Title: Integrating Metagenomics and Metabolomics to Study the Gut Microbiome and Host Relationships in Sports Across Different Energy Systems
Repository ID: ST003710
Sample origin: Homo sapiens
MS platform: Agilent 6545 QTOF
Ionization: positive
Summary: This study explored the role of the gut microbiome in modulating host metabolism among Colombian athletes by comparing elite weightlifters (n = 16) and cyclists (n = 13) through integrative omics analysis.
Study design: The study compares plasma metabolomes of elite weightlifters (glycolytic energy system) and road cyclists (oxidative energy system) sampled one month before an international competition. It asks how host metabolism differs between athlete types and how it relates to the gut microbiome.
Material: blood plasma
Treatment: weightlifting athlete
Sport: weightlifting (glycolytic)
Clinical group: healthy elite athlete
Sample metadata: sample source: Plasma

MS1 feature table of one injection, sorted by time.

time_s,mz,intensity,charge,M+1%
914,496.421,4.1e3,-,-
914,447.405,2.5e3,-,-
914,948.477,1.6e3,-,-
914,419.348,1.6e3,-,-
914,865.517,1.5e3,1,83
914,74.938,1.4e3,-,-
914,293.175,1.4e3,-,-
914,803.499,1.2e3,-,-
915,888.513,2.4e3,-,-
915,129.018,2.1e3,-,-
915,355.069,1.9e3,-,-
915,562.417,1.8e3,-,-
915,779.571,1.8e3,-,-
915,880.521,1.5e3,-,-
915,557.455,1.5e3,-,-
916,615.458,3.2e3,-,-
916,464.432,2.3e3,-,-
916,84.946,1.8e3,-,-
916,924.476,1.4e3,-,-
917,735.573,6.3e3,-,-
917,600.483,5.8e3,1,45
917,672.527,4.3e3,1,51
917,719.577,2.4e3,-,-
917,635.483,2.2e3,-,-
917,403.359,2.2e3,-,-
917,797.457,1.7e3,-,-
917,115.964,1.6e3,-,-
917,848.591,1.4e3,-,-
917,878.479,1.3e3,-,-
918,535.399,6.4e3,1,50
918,774.587,5.1e3,-,-
918,628.376,2.3e3,-,-
918,886.513,2.2e3,1,62
918,841.458,2.1e3,-,-
918,791.628,1.9e3,-,-
919,281.248,7.8e3,-,-
919,928.479,4.0e3,-,-
919,774.638,2.1e3,-,-
919,931.494,2.0e3,-,-
919,419.351,2.0e3,-,-
919,501.395,1.8e3,-,-
919,812.742,1.7e3,-,-
919,391.343,1.5e3,-,-
919,441.321,1.3e3,-,-
920,628.501,4.8e3,1,51
920,455.374,3.0e3,-,-
920,477.356,3.0e3,1,48
920,87.936,2.1e3,-,-
920,283.263,2.0e3,-,-
920,256.264,1.9e3,-,-
920,784.489,1.8e3,-,-
920,733.660,1.7e3,-,-
920,719.598,1.7e3,-,-
920,837.660,1.4e3,-,-
921,733.611,6.1e3,-,-
921,720.588,3.3e3,-,-
921,59.049,3.1e3,-,-
921,403.379,2.8e3,-,-
921,299.259,1.9e3,-,-
921,772.034,1.7e3,-,-
921,944.454,1.5e3,-,-
921,343.286,1.5e3,-,-
922,741.532,7.0e3,-,-
922,264.269,4.8e3,-,-
922,805.502,3.4e3,-,-
922,371.245,2.6e3,-,-
922,728.561,2.2e3,-,-
922,96.938,1.3e3,-,-
923,584.475,5.5e3,-,-
923,718.581,4.8e3,-,-
923,823.531,3.4e3,-,-
923,827.489,2.6e3,1,59
923,104.107,2.5e3,-,-
923,579.498,2.2e3,-,-
923,656.495,1.5e3,-,-
923,122.054,1.3e3,-,-
923,631.481,1.3e3,-,-
924,785.491,2.1e3,-,-
924,381.207,1.9e3,-,-
924,380.250,1.6e3,-,-
924,773.044,1.6e3,-,-
924,840.638,1.2e3,-,-
925,767.534,2.8e3,-,-
925,824.510,2.1e3,-,-
925,755.604,2.0e3,-,-
925,855.586,1.8e3,-,-
925,732.032,1.7e3,-,-
926,717.590,7.0e3,-,-
926,742.536,5.0e3,1,56
926,262.253,3.2e3,-,-
926,728.565,2.5e3,-,-
926,885.506,1.6e3,-,-
927,800.671,2.5e3,-,-
927,887.517,1.6e3,-,-
927,825.628,1.5e3,-,-
928,835.662,3.3e3,-,-
928,689.559,1.2e3,-,-
929,823.469,6.1e3,1,52
929,847.541,2.6e3,-,-
929,748.580,1.9e3,-,-
929,794.514,1.8e3,-,-
929,846.635,1.6e3,-,-
929,718.629,1.4e3,-,-
929,576.472,1.4e3,-,-
929,256.301,1.3e3,-,-
930,452.396,7.6e3,-,-
930,739.517,5.9e3,1,51
930,845.530,4.2e3,-,-
930,775.601,3.1e3,-,-
930,719.577,2.8e3,-,-
930,771.530,2.7e3,-,-
930,839.443,1.9e3,-,-
930,771.031,1.6e3,-,-
930,795.469,1.2e3,-,-
931,125.000,7.2e3,-,-
931,223.064,6.6e3,-,-
931,435.370,3.4e3,-,-
931,823.515,2.9e3,-,-
932,391.343,6.8e3,-,-
932,347.316,6.7e3,-,-
932,539.430,5.0e3,-,-
932,408.368,3.2e3,-,-
932,929.482,2.9e3,-,-
932,803.495,2.8e3,-,-
932,848.615,1.8e3,-,-
932,719.538,1.8e3,-,-
932,842.566,1.2e3,-,-
933,538.424,7.9e3,-,-
933,803.537,2.7e3,-,-
933,540.444,2.3e3,-,-
933,328.321,2.2e3,-,-
933,801.486,1.5e3,-,-
933,69.070,1.4e3,-,-
933,864.482,1.4e3,-,-
933,520.338,1.4e3,-,-
934,468.421,6.4e3,-,-
934,107.086,2.9e3,-,-
934,282.222,2.6e3,-,-
934,504.413,1.9e3,-,-
934,59.931,1.7e3,-,-
934,332.351,1.6e3,-,-
934,559.471,1.4e3,-,-
935,798.600,5.2e3,-,-
935,766.533,5.0e3,-,-
935,503.258,4.5e3,-,-
935,431.387,3.1e3,-,-
935,80.940,2.3e3,-,-
935,95.086,2.2e3,-,-
935,133.101,1.9e3,-,-
935,816.699,1.7e3,-,-
935,824.617,1.7e3,1,82
935,800.578,1.5e3,-,-
935,734.621,2.9e3,-,-
935,872.551,2.0e3,-,-
935,501.395,1.8e3,-,-
935,844.578,1.5e3,-,-
935,822.673,1.5e3,-,-
935,149.059,1.5e3,-,-
935,593.478,1.4e3,-,-
936,844.527,8.1e3,-,-
936,554.176,5.7e3,-,-
936,281.051,5.6e3,-,-
936,798.632,4.2e3,-,-
936,562.421,3.2e3,-,-
936,707.587,2.3e3,-,-
936,748.594,1.9e3,-,-
936,475.378,1.8e3,-,-
936,298.380,1.8e3,-,-
936,850.574,1.8e3,-,-
936,550.630,1.6e3,-,-
936,503.378,1.5e3,-,-
936,304.334,1.2e3,-,-
937,820.587,7.3e3,-,-
937,773.652,3.0e3,-,-
937,741.562,2.0e3,-,-
937,804.660,1.3e3,-,-
938,820.616,7.9e3,-,-
938,776.576,2.0e3,-,-
938,223.170,1.5e3,-,-
938,815.573,1.3e3,-,-
939,430.384,6.1e3,-,-
939,948.477,2.0e3,-,-
939,845.623,1.8e3,-,-
939,818.661,1.5e3,-,-
940,821.590,4.3e3,-,-
940,762.679,2.3e3,-,-
940,789.675,1.9e3,-,-
940,900.499,1.5e3,-,-
941,720.555,2.4e3,-,-
941,393.322,1.5e3,-,-
941,775.635,1.3e3,-,-
942,184.111,2.2e3,-,-
942,608.464,1.6e3,-,-
942,773.051,1.4e3,-,-
943,564.440,6.1e3,1,51
943,62.929,3.0e3,-,-
943,578.486,2.7e3,-,-
943,724.602,2.2e3,-,-
943,754.594,1.9e3,-,-
943,195.123,1.9e3,-,-
943,458.349,1.7e3,-,-
943,744.667,1.4e3,-,-
943,828.674,1.4e3,-,-
944,860.499,7.6e3,1,50
944,799.635,2.0e3,-,-
944,922.470,1.9e3,-,-
944,121.028,1.7e3,-,-
944,733.647,1.5e3,-,-
945,813.547,1.9e3,-,-
945,743.615,1.8e3,-,-
946,820.607,6.9e3,-,-
946,541.449,2.3e3,-,-
946,720.577,2.2e3,-,-
946,793.645,1.9e3,-,-
946,931.489,1.4e3,-,-
946,575.503,1.4e3,-,-
946,816.700,1.4e3,-,-
946,615.459,1.2e3,-,-
947,619.491,2.0e3,-,-
947,758.342,2.0e3,-,-
948,415.358,7.3e3,-,-
948,349.296,1.6e3,-,-
948,866.514,1.2e3,-,-
949,405.373,6.3e3,-,-
949,379.285,6.1e3,-,-
949,539.432,5.4e3,-,-
949,451.378,5.4e3,-,-
949,291.232,3.9e3,-,-
949,263.237,3.2e3,-,-
949,960.422,1.9e3,-,-
949,739.547,1.8e3,-,-
950,742.536,4.6e3,-,-
950,716.520,1.7e3,-,-
950,755.609,1.6e3,-,-
951,863.502,2.2e3,1,78
951,722.556,1.4e3,-,-
951,309.278,1.2e3,-,-
952,391.357,4.3e3,-,-
952,360.325,4.1e3,-,-
952,303.305,3.5e3,-,-
952,198.186,3.2e3,-,-
952,268.264,3.0e3,-,-
952,408.336,2.8e3,-,-
952,899.497,2.1e3,-,-
952,485.398,2.1e3,-,-
952,83.086,1.6e3,-,-
953,820.588,6.8e3,-,-
953,747.572,3.0e3,-,-
953,97.101,2.7e3,-,-
953,738.542,1.8e3,-,-
953,595.352,1.7e3,-,-
953,556.444,1.5e3,-,-
953,340.393,1.4e3,-,-
954,354.194,7.4e3,-,-
954,313.167,6.2e3,-,-
954,798.631,6.0e3,-,-
954,753.586,4.3e3,-,-
954,835.661,3.7e3,-,-
954,1070.734,2.8e3,-,-
954,577.388,2.7e3,-,-
954,95.086,2.6e3,-,-
954,800.574,1.9e3,-,-
954,540.438,1.9e3,-,-
954,826.557,1.8e3,-,-
954,779.606,1.8e3,-,-
954,524.370,1.6e3,-,-
954,177.164,1.6e3,-,-
954,825.605,1.5e3,-,-
954,872.549,1.3e3,-,-
955,798.599,7.8e3,-,-
955,823.537,5.8e3,-,-
955,69.070,2.5e3,-,-
955,736.575,2.4e3,-,-
955,170.154,2.3e3,-,-
955,203.144,2.2e3,-,-
955,777.541,2.0e3,-,-
955,535.399,1.8e3,-,-
955,842.601,1.7e3,-,-
955,635.484,1.6e3,-,-
955,848.606,1.6e3,-,-
955,155.069,1.5e3,-,-
955,304.334,1.5e3,-,-
956,565.406,4.5e3,1,58
956,114.092,3.9e3,-,-
956,156.138,3.8e3,-,-
956,822.597,3.8e3,-,-
956,212.202,3.4e3,-,-
956,184.170,3.3e3,-,-
956,226.217,3.1e3,-,-
956,240.232,3.1e3,-,-
956,822.483,2.9e3,-,-
956,135.117,2.8e3,-,-
956,254.248,2.7e3,-,-
956,282.280,2.6e3,-,-
956,128.107,2.5e3,-,-
956,721.559,1.6e3,-,-
956,816.702,1.5e3,-,-
957,142.123,3.0e3,-,-
957,429.406,2.4e3,-,-
957,768.686,2.0e3,-,-
957,81.070,2.0e3,-,-
957,840.641,1.8e3,-,-
957,776.579,1.8e3,-,-
957,802.679,1.6e3,-,-
957,631.482,1.5e3,-,-
958,774.597,7.8e3,-,-
958,111.117,2.4e3,-,-
958,721.592,1.9e3,-,-
958,501.394,1.7e3,-,-
958,403.359,1.5e3,-,-
958,628.504,1.4e3,-,-
958,672.541,1.4e3,-,-
959,299.259,6.2e3,-,-
959,207.175,6.1e3,-,-
959,109.101,5.2e3,-,-
959,557.457,5.2e3,-,-
959,189.164,2.9e3,-,-
959,123.117,2.8e3,-,-
959,105.070,2.1e3,-,-
959,85.101,2.1e3,-,-
959,119.086,2.0e3,-,-
960,474.314,8.3e3,1,35
960,612.557,5.6e3,1,35
960,317.269,4.9e3,-,-
960,253.253,4.1e3,-,-
960,133.101,2.6e3,-,-
960,741.583,2.4e3,-,-
960,748.582,2.2e3,-,-
960,458.349,1.8e3,-,-
960,541.448,1.8e3,-,-
960,549.452,1.7e3,-,-
960,550.629,1.7e3,-,-
961,862.501,3.2e3,-,-
961,753.559,2.3e3,-,-
961,177.112,2.0e3,-,-
963,700.523,5.1e3,-,-
963,614.600,3.8e3,-,-
963,773.652,3.8e3,-,-
963,766.652,2.1e3,-,-
964,283.263,2.6e3,-,-
964,758.353,2.2e3,-,-
964,116.972,2.0e3,-,-
965,433.369,4.6e3,-,-
965,855.583,2.6e3,-,-
965,734.617,2.6e3,-,-
965,824.610,2.5e3,-,-
965,589.446,1.8e3,-,-
965,874.559,1.3e3,-,-
966,838.631,5.8e3,-,-
966,816.629,3.7e3,-,-
966,829.611,3.3e3,-,-
966,740.558,3.3e3,-,-
966,415.358,2.9e3,-,-
966,768.669,2.7e3,1,56
966,150.026,2.7e3,-,-
966,922.474,1.8e3,-,-
966,587.457,1.6e3,-,-
966,539.431,1.5e3,-,-
967,848.551,7.2e3,1,53
967,814.572,7.0e3,1,56
967,824.554,6.9e3,-,-
967,750.544,5.9e3,-,-
967,858.600,5.7e3,1,65
967,833.646,5.5e3,-,-
967,523.436,5.2e3,-,-
967,802.544,4.7e3,-,-
967,491.372,4.7e3,-,-
967,656.495,4.6e3,-,-
967,835.661,4.1e3,1,64
967,341.179,3.9e3,-,-
967,420.320,3.8e3,-,-
967,844.623,3.5e3,1,60
967,754.588,3.2e3,-,-
967,821.588,3.0e3,-,-
967,815.631,2.9e3,-,-
967,467.374,2.9e3,-,-
967,370.251,2.7e3,-,-
967,720.588,2.7e3,-,-
967,855.573,2.4e3,-,-
967,293.175,2.2e3,-,-
967,846.633,2.2e3,-,-
967,697.525,2.1e3,-,-
967,265.253,2.1e3,-,-
967,826.563,2.0e3,-,-
967,533.456,2.0e3,-,-
967,842.603,2.0e3,-,-
967,477.395,1.9e3,-,-
967,149.058,1.9e3,-,-
967,779.595,1.8e3,-,-
967,716.522,1.6e3,-,-
967,441.321,1.5e3,-,-
967,129.018,1.4e3,-,-
967,628.375,1.3e3,-,-
968,727.575,8.0e3,-,-
968,447.347,3.6e3,-,-
968,753.574,3.3e3,-,-
968,127.149,1.9e3,-,-
968,419.351,1.7e3,-,-
968,850.610,1.6e3,-,-
968,520.438,1.6e3,-,-
